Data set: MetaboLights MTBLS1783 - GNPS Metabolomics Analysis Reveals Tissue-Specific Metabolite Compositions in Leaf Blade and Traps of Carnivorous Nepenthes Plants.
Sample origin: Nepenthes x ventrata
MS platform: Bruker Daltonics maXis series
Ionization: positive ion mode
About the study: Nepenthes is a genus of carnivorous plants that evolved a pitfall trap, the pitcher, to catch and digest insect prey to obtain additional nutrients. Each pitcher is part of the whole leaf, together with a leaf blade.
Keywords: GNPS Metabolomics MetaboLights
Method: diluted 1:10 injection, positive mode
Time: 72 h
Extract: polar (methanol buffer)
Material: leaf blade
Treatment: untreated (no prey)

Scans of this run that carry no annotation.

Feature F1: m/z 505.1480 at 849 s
strong (>30%): 344.1006 343.0969
medium (5-30%): 505.1523 406.8312 345.1005 344.1553 336.6668 317.1087 316.1515 316.1010 241.0255
weak (<5%): 454.7518 397.1952 353.7842

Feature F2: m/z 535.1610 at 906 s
strong (>30%): 373.1059 358.0835 343.0941 342.0876
medium (5-30%): 374.1043 360.0878 345.1030 344.1004 275.9905 235.0212 140.9957
weak (<5%): 374.1427 359.0905 357.0743

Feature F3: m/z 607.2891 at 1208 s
strong (>30%): 607.2913 547.2692
medium (5-30%): 593.4421 578.2598 551.5227 549.2784 548.2739 521.2420 461.2232 460.2178 459.2061 447.2143 434.2334 364.7265

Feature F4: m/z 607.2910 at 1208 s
strong (>30%): 607.2950 547.2665
medium (5-30%): 549.3813 548.2646 519.2690 505.2608 480.4928 461.2217 460.2247 447.2119 431.1863 420.2326 396.1867 361.1493

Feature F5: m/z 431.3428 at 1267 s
strong (>30%): 191.1067 151.0740
medium (5-30%): 431.3471 412.9520 347.2570 327.9673 205.1205 196.1052 192.1081 190.1019 167.0693 152.0788 145.1027 95.0843

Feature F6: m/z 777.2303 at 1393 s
strong (>30%): 446.1211 372.0993 371.1002 355.0667 281.0472 223.0623 73.0458
medium (5-30%): 741.1989 373.1012 356.0669 300.0587 283.0423 224.0660 91.0568

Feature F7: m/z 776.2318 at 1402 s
strong (>30%): 371.1012 355.0702 341.0145 281.0505 223.0649
medium (5-30%): 520.1254 519.1371 445.1185 429.0951 373.1030 372.1028 359.0297 356.0704 299.0604

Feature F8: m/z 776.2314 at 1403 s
strong (>30%): 371.1003 355.0685 281.0508 267.0014 223.0621 73.0459
medium (5-30%): 503.1039 445.1176 429.0886 372.0971 357.0727 356.0685 341.0174 297.0802

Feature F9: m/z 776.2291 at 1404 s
strong (>30%): 445.1156 373.0955 371.1034 355.0710 341.0163 282.0551 281.0478 223.0618 73.0463
medium (5-30%): 359.0204 356.0742 299.0614 285.0087 266.9983

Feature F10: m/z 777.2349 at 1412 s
strong (>30%): 445.1230 373.0945 371.0993 357.0663 356.0733 355.0692 341.0189 297.0878 281.0487 266.9987 223.0628
medium (5-30%): 372.1028 299.0577 207.0318

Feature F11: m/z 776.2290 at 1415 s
strong (>30%): 371.0996 359.0302 357.0691 355.0702 341.0153 297.0816 281.0520 223.0615 149.0438 73.0471
medium (5-30%): 445.1230 372.0959 356.0709 207.0305

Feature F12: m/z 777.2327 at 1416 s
strong (>30%): 445.1198 371.0990 355.0698 281.0495 223.0640 73.0473
medium (5-30%): 429.0855 373.1001 372.1040 341.0173 299.0609 282.0473 266.9954 167.0531

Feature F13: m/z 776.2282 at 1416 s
strong (>30%): 445.1189 371.1022 355.0674 341.0152 281.0503 266.9986 223.0653 73.0474
medium (5-30%): 372.1008 359.0238 356.0669 342.0208 299.0603 268.0020

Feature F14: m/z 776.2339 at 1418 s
strong (>30%): 371.1003 356.0688 355.0707 342.0222 341.0158 297.0831 281.0500 266.9988 223.0636
medium (5-30%): 359.0248 285.0109 282.0484 147.0646 73.0468

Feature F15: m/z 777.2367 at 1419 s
strong (>30%): 445.1213 371.1012 355.0707 341.0156 281.0506 266.9982 223.0629 149.0466 73.0462
medium (5-30%): 503.1099 373.0998 356.0703 299.0632 285.0137

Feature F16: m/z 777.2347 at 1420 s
strong (>30%): 445.1250 373.1002 371.1007 355.0700 341.0194 299.0627 281.0495 266.9995 223.0632
medium (5-30%): 431.0814 356.0685 297.0815 224.0614 73.0453

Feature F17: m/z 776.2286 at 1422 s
strong (>30%): 445.1215 372.0999 371.1006 356.0707 355.0690 341.0171 299.0650 297.0818 281.0530 266.9975 223.0648
medium (5-30%): 447.1241 446.1171 167.0571

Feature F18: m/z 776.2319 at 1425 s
strong (>30%): 445.1270 372.1033 371.0998 355.0681 341.0169 297.0829 267.0004 223.0623
medium (5-30%): 446.1222 286.0099 285.0042 282.0526 281.0483 147.0645

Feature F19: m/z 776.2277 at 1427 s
strong (>30%): 445.1164 371.1015 355.0696 281.0522 223.0636 73.0469
medium (5-30%): 372.1006 356.0701 299.0629 297.0763 285.0057 282.0498 266.9962 149.0446

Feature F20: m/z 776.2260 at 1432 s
strong (>30%): 445.1158 356.0700 355.0686 281.0486 266.9967 223.0618 207.0316 73.0466
medium (5-30%): 447.1171 371.1025 359.0237 225.0418 224.0661 167.0541

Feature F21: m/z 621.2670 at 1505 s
strong (>30%): 621.2719 561.2504 533.2554
medium (5-30%): 594.2801 593.2686 562.2500 545.7384 534.2552 502.2398 475.1945 474.2091 473.2011 447.2179 419.2221

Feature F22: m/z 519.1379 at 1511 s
strong (>30%): 299.0639 282.0531 281.0490 221.0833 167.0547 149.0436 147.0643 73.0461
medium (5-30%): 415.0356 341.0224 326.9549 265.0205 207.0334 73.0571

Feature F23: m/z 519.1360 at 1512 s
strong (>30%): 326.9685 299.0587 281.0491 167.0559 147.0644 73.0468
medium (5-30%): 416.0338 415.0350 341.0167 282.0491 265.0148 225.0433 149.0447 148.0670

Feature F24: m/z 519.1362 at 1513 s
strong (>30%): 299.0609 281.0529 147.0658 91.0574 73.0469
medium (5-30%): 417.0361 415.0333 326.9636 300.0638 282.0493 265.0222 207.0311 167.0544 149.0422

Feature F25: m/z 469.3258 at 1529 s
strong (>30%): 469.3260 187.0368
medium (5-30%): 338.2563 309.1096 288.2491 283.1711 207.0511 188.0384 169.0889 153.0470 133.0840 129.0548 111.0396 89.0578

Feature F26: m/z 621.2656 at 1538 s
strong (>30%): 621.2739 561.2507
medium (5-30%): 593.2822 563.2593 562.2542 534.2590 533.2484 517.2154 502.2303 475.2155 474.2023 447.2184 446.2059 445.1979

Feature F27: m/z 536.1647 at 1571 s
strong (>30%): 299.0599 282.2804 281.0514 149.0434 147.0638 73.0462
medium (5-30%): 504.1132 503.1102 416.0351 415.0342 262.2538 167.0559 149.0632 91.0568

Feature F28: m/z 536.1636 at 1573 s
strong (>30%): 503.1055 299.0594 282.2766 281.0495 149.0446 147.0649
medium (5-30%): 300.0614 299.3012 283.2841 282.0523 265.0256 239.0963 207.0309 73.0470

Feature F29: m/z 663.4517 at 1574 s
strong (>30%): 663.4520 496.2684 495.2653 439.2010
medium (5-30%): 607.3946 551.3322 497.2766 441.2068 440.2059 384.1453 383.1428 327.0775 307.1104 57.0688

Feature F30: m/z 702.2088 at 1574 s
strong (>30%): 445.1157 371.1028 355.0703 281.0511 267.0000 223.0638 73.0465
medium (5-30%): 446.1193 429.0913 373.0915 372.1082 342.0187 297.0813 91.0558
